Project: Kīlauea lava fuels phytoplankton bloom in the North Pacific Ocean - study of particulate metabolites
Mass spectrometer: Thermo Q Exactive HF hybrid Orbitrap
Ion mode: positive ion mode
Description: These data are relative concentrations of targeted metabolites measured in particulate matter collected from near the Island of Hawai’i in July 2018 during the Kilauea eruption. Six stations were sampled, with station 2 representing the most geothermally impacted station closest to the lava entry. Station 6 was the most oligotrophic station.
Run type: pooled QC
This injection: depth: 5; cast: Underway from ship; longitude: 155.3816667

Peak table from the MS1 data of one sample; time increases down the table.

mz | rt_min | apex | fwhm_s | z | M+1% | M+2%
120.0238 | 5.58 | 2.4e5 | 6 | - | - | -
435.2603 | 5.60 | 5.1e4 | 2 | - | - | -
156.9906 | 5.61 | 2.6e5 | 9 | - | - | -
95.0496 | 5.61 | 7.8e5 | 22 | - | - | -
111.0205 | 5.61 | 5.9e5 | 2 | - | - | -
339.1581 | 5.61 | 6.5e4 | 3 | - | - | -
99.0141 | 5.61 | 3.8e4 | 3 | - | - | -
296.1410 | 5.62 | 5.2e4 | 3 | - | - | -
123.0459 | 5.62 | 1.3e5 | 7 | - | - | -
144.9707 | 5.63 | 3.3e4 | 5 | - | - | -
112.5198 | 5.63 | 3.1e4 | 11 | - | - | -
222.6289 | 5.64 | 5.7e4 | 5 | - | - | -
117.0281 | 5.64 | 3.1e4 | 5 | - | - | -
216.0957 | 5.64 | 8.5e4 | 8 | - | - | -
104.0710 | 5.65 | 7.4e4 | 632 | - | - | -
197.0201 | 5.65 | 3.4e4 | 17 | - | - | -
99.0138 | 5.66 | 3.3e4 | 3 | - | - | -
249.0952 | 5.67 | 6.3e4 | 3 | - | - | -
111.0206 | 5.67 | 5.6e5 | 5 | - | - | -
99.0141 | 5.68 | 4.1e4 | 6 | - | - | -
188.5634 | 5.70 | 2.4e5 | 7 | - | - | -
216.0955 | 5.70 | 7.6e4 | 7 | - | - | -
371.2251 | 5.70 | 3.5e4 | 2 | - | - | -
161.0057 | 5.70 | 3.3e4 | 36 | - | - | -
149.0234 | 5.71 | 2.8e5 | 7 | - | - | -
94.5472 | 5.71 | 6.0e4 | 17 | - | - | -
94.5459 | 5.71 | 8.3e4 | 27 | - | - | -
197.0201 | 5.71 | 3.6e4 | 3 | - | - | -
218.2114 | 5.73 | 7.6e4 | 60 | - | - | -
214.9860 | 5.74 | 3.1e4 | 3 | - | - | -
149.0234 | 5.75 | 2.8e5 | 3 | - | - | -
111.0206 | 5.75 | 5.5e5 | 3 | - | - | -
181.0477 | 5.76 | 6.7e4 | 51 | - | - | -
111.5222 | 5.76 | 6.3e4 | 8 | - | - | -
102.0426 | 5.76 | 4.1e4 | 10 | - | - | -
111.0206 | 5.77 | 5.8e5 | 1 | - | - | -
149.0233 | 5.79 | 2.2e5 | 2 | - | - | -
102.0917 | 5.79 | 8.5e4 | 16 | - | - | -
111.0205 | 5.80 | 5.4e5 | 1 | - | - | -
188.5634 | 5.81 | 2.1e5 | 8 | - | - | -
141.9835 | 5.81 | 6.0e4 | 10 | - | - | -
487.2187 | 5.81 | 5.7e4 | 3 | - | - | -
102.0273 | 5.81 | 5.4e4 | 4 | - | - | -
107.0495 | 5.81 | 3.1e4 | 134 | - | - | -
111.0205 | 5.82 | 5.6e5 | 3 | - | - | -
156.9907 | 5.82 | 2.5e5 | 7 | - | - | -
111.5221 | 5.82 | 6.3e4 | 6 | - | - | -
222.6301 | 5.82 | 4.6e4 | 2 | - | - | -
149.0233 | 5.83 | 2.5e5 | 4 | - | - | -
101.9847 | 5.84 | 1.1e5 | 391 | - | - | -
99.0141 | 5.85 | 3.6e4 | 7 | - | - | -
141.9834 | 5.86 | 5.9e4 | 3 | - | - | -
123.0459 | 5.86 | 1.3e5 | 11 | - | - | -
222.6280 | 5.86 | 5.2e4 | 5 | - | - | -
111.0205 | 5.87 | 5.9e5 | 2 | - | - | -
156.9906 | 5.87 | 2.4e5 | 2 | - | - | -
99.5127 | 5.87 | 3.3e4 | 14 | - | - | -
207.1430 | 5.87 | 3.3e4 | 3 | - | - | -
102.0275 | 5.88 | 5.5e4 | 7 | - | - | -
156.9906 | 5.89 | 2.3e5 | 1 | - | - | -
99.0141 | 5.89 | 4.1e4 | 4 | - | - | -
148.1058 | 5.89 | 3.5e4 | 5 | - | - | -
102.0409 | 5.89 | 7.4e4 | 15 | - | - | -
155.9935 | 5.90 | 2.2e5 | 474 | - | - | -
116.1437 | 5.91 | 5.6e4 | 119 | - | - | -
156.9907 | 5.92 | 2.6e5 | 3 | - | - | -
111.0206 | 5.93 | 5.7e5 | 4 | - | - | -
188.5634 | 5.93 | 1.8e5 | 1 | - | - | -
141.9835 | 5.94 | 5.3e4 | 5 | - | - | -
297.1884 | 5.94 | 5.5e4 | 4 | - | - | -
442.2590 | 5.95 | 1.3e5 | 2 | 1 | 26 | -
201.1462 | 5.97 | 7.2e4 | 61 | - | - | -
102.0277 | 5.97 | 5.5e4 | 3 | - | - | -
188.5634 | 5.97 | 2.3e5 | 3 | - | - | -
222.6286 | 5.97 | 5.6e4 | 10 | - | - | -
99.0141 | 5.97 | 5.0e4 | 5 | - | - | -
156.9907 | 5.98 | 2.5e5 | 4 | - | - | -
453.3437 | 5.98 | 1.0e5 | 2 | 1 | 32 | -
95.0496 | 5.98 | 5.3e5 | 24 | - | - | -
123.0459 | 5.98 | 1.3e5 | 8 | - | - | -
183.9885 | 5.98 | 6.5e4 | 42 | - | - | -
475.3256 | 5.98 | 3.1e4 | 2 | - | - | -
197.0198 | 5.99 | 3.3e4 | 1 | - | - | -
158.9861 | 6.00 | 1.1e5 | 424 | - | - | -
120.0238 | 6.02 | 1.7e5 | 9 | - | - | -
169.0088 | 6.04 | 5.5e4 | 24 | - | - | -
141.9835 | 6.04 | 5.2e4 | 9 | - | - | -
214.9862 | 6.04 | 3.1e4 | 8 | - | - | -
111.0206 | 6.05 | 6.1e5 | 5 | - | - | -
188.5634 | 6.06 | 2.4e5 | 7 | - | - | -
102.0274 | 6.06 | 7.7e4 | 12 | - | - | -
264.1170 | 6.06 | 4.3e4 | 3 | - | - | -
352.1655 | 6.06 | 3.7e4 | 2 | - | - | -
207.1241 | 6.06 | 2.8e5 | 3 | 1 | 11 | -
123.0459 | 6.06 | 1.6e5 | 3 | - | - | -
214.9850 | 6.06 | 3.3e4 | 3 | - | - | -
111.5221 | 6.07 | 6.0e4 | 9 | - | - | -
156.9906 | 6.08 | 2.4e5 | 2 | - | - | -
141.9834 | 6.09 | 4.7e4 | 3 | - | - | -
167.5484 | 6.09 | 7.4e4 | 17 | - | - | -
